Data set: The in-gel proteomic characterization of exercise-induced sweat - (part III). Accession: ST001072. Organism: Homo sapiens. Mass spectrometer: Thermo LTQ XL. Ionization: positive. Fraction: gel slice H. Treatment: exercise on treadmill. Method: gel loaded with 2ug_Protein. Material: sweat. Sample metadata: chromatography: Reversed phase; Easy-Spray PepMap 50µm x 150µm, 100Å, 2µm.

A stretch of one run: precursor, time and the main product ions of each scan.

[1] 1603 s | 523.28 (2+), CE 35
	414.25:100
	505.11:58
	423.26:37
	514.24:23
	758.50:23
	379.68:15
	845.52:14
	590.43:11
	506.04:10
	513.50:10
	414.96:9
	728.48:8
	405.58:7
	238.13:7
	443.37:7
	479.36:5
	489.51:5
	515.01:4

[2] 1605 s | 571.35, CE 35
	553.52:100
	255.10:94
	272.36:28
	554.58:27
	541.41:20
	552.88:17
	368.37:16
	354.22:13
	212.22:11
	175.10:8
	385.21:8
	454.30:8
	535.47:8
	562.09:7
	536.45:7
	351.27:6
	271.66:6
	472.38:6

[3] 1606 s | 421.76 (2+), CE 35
	412.89:100
	472.44:10
	672.51:10
	327.72:5
	403.10:5
	404.07:4
	385.36:3
	571.31:3

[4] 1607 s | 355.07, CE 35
	267.04:100
	284.89:17
	337.25:5
	339.11:4
	336.51:3

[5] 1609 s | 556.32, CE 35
	539.33:100
	538.42:96
	329.21:71
	546.66:42
	537.73:36
	496.33:32
	547.66:24
	522.36:22
	521.42:17
	443.28:16
	328.14:15
	399.20:12
	383.40:12
	513.26:10
	442.19:10
	269.18:10
	382.36:10
	366.29:9

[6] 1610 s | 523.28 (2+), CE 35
	414.32:100
	505.42:36
	423.30:35
	514.20:28
	758.58:22
	379.77:17
	504.73:16
	845.60:12
	590.44:11
	728.50:8
	513.23:7
	506.07:7
	414.94:6
	405.67:6
	238.09:6
	443.20:5
	270.09:5
	514.95:5

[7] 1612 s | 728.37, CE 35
	556.42:100

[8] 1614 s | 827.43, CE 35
	556.38:100
	810.73:5
	809.67:4
	538.47:4
	443.22:4

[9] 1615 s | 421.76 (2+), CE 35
	412.78:100
	472.50:11
	672.61:8
	403.10:6
	327.82:6
	404.11:4
	571.53:4

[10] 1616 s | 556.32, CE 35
	538.40:100
	539.40:92
	329.34:51
	496.30:34
	522.36:29
	547.13:21
	521.42:21
	546.41:20
	328.55:20
	537.43:16
	443.30:13
	383.33:13
	400.36:11
	513.51:10
	442.35:10
	399.31:10
	382.30:9
	479.37:9

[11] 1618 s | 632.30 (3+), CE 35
	817.09:100
	817.76:46
	781.71:27
	614.07:24
	614.95:16
	623.02:16
	617.80:11
	604.52:10
	808.83:10
	899.24:9
	615.63:9
	620.41:9
	618.57:9
	692.17:8
	531.66:7
	235.09:7
	527.50:7
	577.79:7

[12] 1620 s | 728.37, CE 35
	556.38:100

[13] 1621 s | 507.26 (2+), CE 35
	728.51:100
	443.36:43
	258.11:23
	286.11:18
	556.43:18
	241.17:14
	554.32:10
	571.31:9
	498.55:9
	441.12:6
	729.51:6
	458.13:5
	553.71:4
	444.34:4
	497.55:4
	671.40:3
	827.60:3

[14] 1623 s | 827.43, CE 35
	556.41:100
	809.66:4
	810.63:4
	538.43:4
	539.47:4
	443.46:3

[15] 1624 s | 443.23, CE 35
	426.29:100
	425.29:79
	407.27:61
	269.10:23
	329.15:22
	366.23:22
	409.36:21
	175.07:19
	365.24:16
	212.13:16
	408.24:15
	232.12:14
	251.21:14
	286.12:13
	383.29:12
	434.24:11
	312.32:10
	424.40:10

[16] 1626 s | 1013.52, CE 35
	556.39:100
	996.56:15
	995.60:12
	978.61:9
	538.37:7
	443.37:5
	979.59:4
	426.26:4
	329.28:3
	994.75:3

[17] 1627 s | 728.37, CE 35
	556.43:100

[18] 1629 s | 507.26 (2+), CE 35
	728.52:100
	443.34:41
	258.20:25
	286.11:18
	556.44:15
	241.11:14
	554.28:10
	498.59:9
	729.60:9
	571.29:7
	441.14:6
	458.29:5
	489.54:4
	456.30:3

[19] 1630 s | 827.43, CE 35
	556.37:100
	810.55:5
	809.71:5
	538.38:4
	443.33:4
	539.46:3

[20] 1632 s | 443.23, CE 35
	426.26:100
	425.30:75
	407.28:60
	409.28:23
	366.22:20
	175.06:20
	329.07:19
	212.07:18
	269.17:18
	408.28:17
	365.23:16
	251.06:15
	286.16:14
	383.28:14
	312.20:13
	232.16:13
	296.07:12
	433.64:12

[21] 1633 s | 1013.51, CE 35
	556.38:100
	996.71:15
	995.60:12
	978.65:8
	443.34:5
	979.71:5
	539.50:5
	538.43:4
	994.57:3
	426.33:3

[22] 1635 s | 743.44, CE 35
	725.55:100
	699.51:57
	255.19:26
	320.20:20
	436.19:18
	337.08:16
	272.19:15
	726.54:15
	454.28:13
	713.57:9
	724.83:9
	707.54:8
	681.52:7
	472.30:7
	571.44:7
	385.42:6
	664.57:6
	254.38:6

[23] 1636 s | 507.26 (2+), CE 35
	728.49:100
	443.42:38
	258.11:28
	286.09:19
	556.43:18
	241.16:15
	729.46:14
	554.24:12
	498.61:10
	571.26:10
	441.07:6
	442.81:5
	444.44:5
	458.23:4
	489.27:4
	671.41:4
	827.57:4
	497.69:4

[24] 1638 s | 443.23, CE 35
	426.35:100
	425.45:88
	407.25:67
	424.73:30
	366.23:29
	408.35:28
	409.23:27
	329.08:25
	212.05:24
	269.12:23
	175.14:20
	365.29:20
	232.23:19
	383.42:15
	286.15:15
	312.16:15
	251.23:14
	296.14:14

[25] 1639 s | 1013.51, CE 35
	556.40:100
	996.72:14
	995.66:9
	978.64:8
	539.43:6
	538.32:5
	994.91:5
	443.41:5
	979.61:4
	329.23:3

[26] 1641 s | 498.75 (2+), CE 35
	443.37:100
	554.14:41
	441.13:40
	480.16:23
	442.75:16
	489.15:16
	556.45:14
	481.12:13
	490.05:12
	413.12:11
	526.29:10
	440.51:8
	728.50:8
	444.31:8
	482.14:7
	483.35:7
	434.26:6
	232.12:6

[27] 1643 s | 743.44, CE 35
	725.55:100
	699.59:50
	255.13:24
	436.17:17
	320.17:17
	337.10:14
	272.30:14
	726.55:12
	454.29:10
	713.52:9
	472.38:8
	664.49:6
	385.23:5
	571.51:5
	681.55:5
	707.52:5
	368.28:4
	708.44:4

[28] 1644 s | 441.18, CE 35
	425.26:100
	426.31:96
	407.25:67
	409.28:24
	269.03:21
	366.31:21
	329.31:20
	175.19:19
	365.19:18
	408.27:17
	212.06:16
	232.07:15
	383.34:14
	434.66:13
	312.19:12
	286.16:11
	251.11:11
	413.74:10

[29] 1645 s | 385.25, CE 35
	175.11:100
	349.28:86
	367.27:72
	366.42:46
	368.18:32
	357.39:19
	332.37:15
	385.02:12
	269.08:10
	323.34:10
	272.24:9
	356.64:9
	270.18:9
	350.31:8
	341.16:8
	298.20:7
	285.99:7
	271.16:7

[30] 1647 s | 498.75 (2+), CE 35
	443.31:100
	711.54:42
	441.16:40
	554.12:34
	490.15:21
	426.34:19
	480.26:19
	556.37:14
	489.23:13
	481.22:13
	241.12:12
	258.18:11
	526.22:11
	413.19:9
	710.91:9
	286.12:8
	728.49:7
	269.11:6

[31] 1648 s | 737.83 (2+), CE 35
	592.42:100
	883.40:44
	865.30:41
	720.43:36
	652.89:34
	719.57:29
	1157.49:27
	1271.48:21
	971.50:19
	755.43:16
	800.04:12
	721.41:11
	728.04:11
	556.49:10
	856.49:10
	715.24:9
	718.66:8
	716.15:8

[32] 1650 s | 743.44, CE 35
	725.49:100
	699.48:49
	255.17:25
	320.17:19
	436.15:17
	337.04:16
	272.17:14
	726.49:14
	454.30:12
	713.59:10
	472.40:9
	664.58:6
	571.44:6
	707.50:5
	355.09:5
	385.39:5
	681.60:5
	708.51:5

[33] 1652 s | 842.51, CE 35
	824.70:100
	798.56:63
	436.21:41
	535.26:24
	553.32:21
	454.24:18
	825.65:17
	823.83:14
	812.77:14
	255.16:14
	272.16:14
	571.51:12
	472.41:11
	780.64:10
	806.68:9
	385.24:8
	368.39:7
	353.18:7

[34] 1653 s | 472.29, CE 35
	255.13:100
	272.19:43
	175.16:21
	454.34:20
	442.31:17
	254.34:15
	212.08:14
	455.36:10
	158.11:10
	140.10:8
	280.21:7
	437.33:5
	436.45:4
	453.64:3

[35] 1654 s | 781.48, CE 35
	553.46:100
	538.43:89
	425.20:87
	666.62:87
	510.43:39
	762.60:26
	764.50:25
	763.53:24
	666.01:23
	310.17:21
	407.20:19
	357.30:17
	244.14:17
	379.10:15
	771.79:12
	767.31:9
	492.16:9
	750.07:8

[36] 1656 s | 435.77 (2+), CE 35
	743.54:100
	744.55:24
	426.95:24
	672.51:19
	426.15:9
	417.08:7
	418.22:6
	472.35:6
	673.52:4

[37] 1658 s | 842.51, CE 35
	824.71:100
	798.56:75
	436.22:53
	535.23:30
	824.04:24
	553.36:23
	454.33:22
	825.62:20
	812.84:18
	272.21:16
	571.56:15
	255.23:14
	472.47:11
	780.73:9
	353.08:8
	385.35:8
	806.57:8
	807.57:7

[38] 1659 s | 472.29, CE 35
	255.07:100
	272.14:40
	454.38:18
	175.11:18
	442.37:17
	212.07:12
	455.49:8
	158.16:8
	140.03:7
	280.24:5
	437.41:5
	436.35:4
	462.92:3

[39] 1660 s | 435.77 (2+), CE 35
	743.54:100
	426.72:20
	672.52:20
	744.64:19
	417.20:7
	418.19:7
	472.31:5
	427.43:5
	425.73:4
	399.20:4
	673.50:4

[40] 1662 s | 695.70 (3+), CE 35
	783.55:100
	520.39:88
	784.29:81
	946.45:65
	889.77:61
	684.17:57
	833.73:37
	677.72:37
	833.04:37
	974.76:36
	678.55:33
	425.30:26
	638.65:25
	553.46:25
	453.70:24
	957.01:23
	975.47:23
	947.33:21

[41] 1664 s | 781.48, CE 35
	666.49:100
	553.62:89
	425.20:77
	538.32:75
	763.56:59
	764.57:25
	407.20:23
	244.28:23
	510.47:22
	357.24:22
	762.43:20
	750.26:18
	745.56:12
	379.20:11
	759.74:11
	553.02:10
	310.26:10
	326.11:9

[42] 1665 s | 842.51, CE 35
	824.65:100
	798.60:61
	436.18:41
	535.25:24
	553.37:20
	454.33:18
	825.62:16
	812.70:15
	272.16:15
	472.26:11
	780.59:11
	571.38:10
	823.49:9
	806.57:9
	255.14:9
	422.25:7
	353.13:7
	672.52:6

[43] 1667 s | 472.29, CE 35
	255.12:100
	272.18:42
	442.31:21
	175.17:20
	454.41:19
	254.38:15
	212.05:14
	158.18:9
	455.39:9
	280.32:9
	140.03:9
	453.76:8
	462.89:4
	436.32:4
	437.35:4
	393.28:4
	230.23:3

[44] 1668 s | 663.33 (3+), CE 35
	845.80:100
	625.93:35
	843.23:33
	606.79:32
	787.97:31
	788.80:31
	547.43:30
	581.10:26
	732.46:24
	304.19:20
	645.56:19
	752.51:18
	607.46:17
	753.18:17
	702.96:16
	459.93:13
	703.61:13
	584.44:13

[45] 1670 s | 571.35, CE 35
	553.47:100
	255.16:71
	554.51:32
	552.83:24
	272.29:23
	541.43:20
	212.12:14
	562.08:12
	368.46:11
	535.36:9
	354.24:9
	543.44:8
	454.34:8
	385.32:8
	527.42:8
	472.44:7
	561.30:7
	175.12:6

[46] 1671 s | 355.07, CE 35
	267.04:100
	284.92:17
	337.12:5
	339.15:4

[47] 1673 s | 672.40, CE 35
	628.51:100
	556.42:54
	255.10:40
	654.60:37
	557.43:26
	655.61:16
	272.19:13
	653.88:13
	642.59:8
	637.53:7
	472.33:7
	593.45:7
	662.60:7
	270.12:6
	385.42:6
	232.10:6
	383.09:5
	212.14:5

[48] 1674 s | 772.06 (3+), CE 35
	1014.67:100
	507.96:96
	650.94:64
	1300.72:53
	642.04:31
	753.69:29
	754.60:23
	601.41:23
	1084.78:19
	1015.63:17
	1035.31:14
	755.49:12
	1201.61:12
	1301.90:11
	636.92:9
	830.76:8
	592.47:8
	632.83:8

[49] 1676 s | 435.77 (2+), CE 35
	743.58:100
	744.59:24
	426.83:21
	672.54:21
	417.10:10
	418.09:8
	472.34:7
	425.86:5
	571.46:4
	322.99:4
	427.51:4
	725.54:3

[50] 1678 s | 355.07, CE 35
	267.02:100
	284.96:18
	337.13:5
	339.25:4

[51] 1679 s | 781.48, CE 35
	553.52:100
	666.51:85
	425.30:66
	538.43:62
	763.57:35
	764.56:25
	510.45:25
	244.21:21
	762.58:21
	772.08:17
	407.13:15
	357.32:13
	310.28:13
	759.99:12
	750.89:9
	749.85:9
	766.85:9
	379.22:8

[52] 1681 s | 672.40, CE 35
	628.46:100
	556.47:58
	255.12:41
	654.63:32
	557.46:26
	655.61:19
	653.97:16
	272.36:10
	270.12:7
	642.44:7
	637.53:7
	212.14:5
	593.61:5
	385.45:5
	232.18:5
	472.39:5
	663.01:5
	383.21:5

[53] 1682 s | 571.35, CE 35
	553.46:100
	255.08:68
	554.44:31
	272.29:23
	541.35:21
	552.69:18
	561.65:14
	212.16:14
	368.27:12
	454.19:11
	354.27:10
	535.39:9
	472.29:7
	385.40:7
	543.28:7
	562.36:6
	175.15:6
	536.47:5

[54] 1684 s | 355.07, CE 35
	266.97:100
	284.84:16
	337.14:6
	339.09:4

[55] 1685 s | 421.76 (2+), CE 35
	412.84:100
	472.41:12
	672.50:9
	403.06:8
	308.25:7
	404.13:7
	393.21:5
	327.90:5
	385.25:4
	571.58:3
	272.06:3

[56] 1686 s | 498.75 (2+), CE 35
	443.27:100
	524.51:45
	460.02:39
	638.73:36
	711.49:31
	441.30:30
	554.20:29
	480.12:21
	490.11:18
	489.05:17
	525.65:17
	481.23:16
	426.39:15
	241.15:13
	457.39:13
	258.28:12
	440.68:11
	581.07:11

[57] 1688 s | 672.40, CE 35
	628.48:100
	556.43:59
	654.51:35
	255.12:34
	557.43:28
	655.51:20
	272.22:11
	653.61:9
	270.16:8
	642.44:8
	637.58:7
	472.35:6
	593.53:5
	347.23:5
	232.18:5
	611.34:5
	663.19:5
	368.24:5

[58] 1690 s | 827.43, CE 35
	556.39:100
	809.58:5
	810.58:5
	538.35:4
	539.43:3
	443.37:3

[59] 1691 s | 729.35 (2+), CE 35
	557.50:100
	556.65:25
	347.23:15
	592.37:11
	232.08:10
	539.36:7
	558.48:7
	867.41:5
	644.91:4
	712.40:4

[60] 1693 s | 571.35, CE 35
	553.45:100
	255.09:64
	554.39:27
	272.14:23
	552.84:23
	212.17:15
	541.48:14
	562.11:12
	368.48:11
	385.25:8
	354.30:8
	472.48:8
	561.20:8
	525.07:7
	535.34:7
	254.35:7
	454.34:7
	367.87:6

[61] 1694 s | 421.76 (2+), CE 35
	412.86:100
	472.44:11
	403.06:9
	672.58:9
	308.18:7
	327.67:6
	404.10:6
	393.36:5
	571.51:4
	290.20:3

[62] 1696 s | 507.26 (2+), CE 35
	728.52:100
	443.26:48
	258.17:27
	729.49:24
	286.08:21
	556.42:18
	241.11:17
	571.34:11
	498.60:11
	554.24:11
	444.31:8
	441.16:7
	489.48:6
	671.47:5
	458.41:4
	488.48:4
	497.66:4
	196.10:4

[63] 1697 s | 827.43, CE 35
	556.40:100
	810.51:6
	809.48:5
	539.32:4
	538.34:4

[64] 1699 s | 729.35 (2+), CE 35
	557.46:100
	556.54:21
	347.27:15
	592.38:10
	232.15:9
	539.35:7
	558.44:7
	644.94:4
	712.40:4
	867.49:4
	711.34:3
	849.40:3

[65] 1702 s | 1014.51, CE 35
	556.39:100
	557.48:43
	996.67:27
	744.47:13
	995.69:10
	979.62:9
	539.45:9
	997.63:9
	978.60:8
	443.34:7
	347.32:6
	745.55:5
	538.26:4
	426.34:4
	980.59:4
	329.27:4
	522.38:3
	444.40:3

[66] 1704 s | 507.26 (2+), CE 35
	728.47:100
	443.38:41
	258.12:26
	729.49:25
	286.06:20
	556.41:20
	241.14:15
	554.32:11
	571.28:10
	498.22:10
	444.36:9
	441.12:8
	553.65:5
	499.06:5
	458.29:4
	557.39:4
	490.14:4
	489.24:4

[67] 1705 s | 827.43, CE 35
	556.42:100
	810.52:6
	809.56:5
	538.41:4
	443.41:4
	539.41:4
	808.77:3

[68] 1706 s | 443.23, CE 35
	426.29:100
	425.26:85
	407.34:60
	409.34:24
	408.32:24
	269.12:23
	366.22:19
	329.40:19
	365.25:18
	175.09:17
	232.16:15
	212.12:15
	286.22:14
	383.26:13
	251.13:12
	312.30:10
	424.19:9
	268.22:9

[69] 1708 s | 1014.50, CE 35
	556.39:100
	557.39:37
	996.70:23
	744.55:10
	995.85:10
	997.63:9
	539.38:8
	443.35:6
	347.28:6
	979.58:6
	978.77:5
	426.34:4
	538.37:4
	444.43:3
	745.60:3

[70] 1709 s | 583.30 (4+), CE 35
	528.33:100
	602.38:100
	565.33:77
	601.73:63
	574.70:56
	566.31:44
	986.78:38
	921.28:33
	825.23:32
	529.33:31
	573.61:27
	853.70:25
	1043.50:25
	743.69:23
	832.47:23
	348.37:20
	423.22:20
	452.56:18

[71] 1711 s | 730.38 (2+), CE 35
	557.48:100
	645.39:27
	876.55:25
	556.56:23
	558.50:22
	1161.70:21
	592.42:18
	1046.63:17
	347.23:16
	975.63:15
	584.45:13
	632.47:11
	1256.80:10
	232.08:10
	673.99:10
	713.41:9
	867.39:8
	414.31:8

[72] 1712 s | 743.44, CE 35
	725.58:100
	699.46:53
	724.72:38
	255.20:24
	320.35:18
	436.18:18
	733.52:16
	726.51:15
	337.11:14
	713.52:14
	272.20:14
	454.24:11
	472.28:9
	681.63:7
	385.31:7
	664.50:7
	355.15:6
	254.35:6

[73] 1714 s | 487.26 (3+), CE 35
	519.38:100
	747.45:63
	584.40:55
	390.31:51
	414.98:44
	278.66:44
	471.49:41
	674.11:35
	457.31:30
	632.47:28
	357.38:28
	828.48:28
	713.47:24
	397.36:23
	876.52:23
	468.41:21
	469.29:18
	316.65:15

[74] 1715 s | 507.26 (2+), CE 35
	728.53:100
	443.33:46
	258.14:26
	556.38:20
	286.09:19
	729.48:19
	241.15:16
	498.72:11
	571.36:9
	554.30:9
	444.27:7
	489.12:6
	441.21:6
	490.16:5
	553.65:5
	458.30:5
	557.51:4
	526.10:4
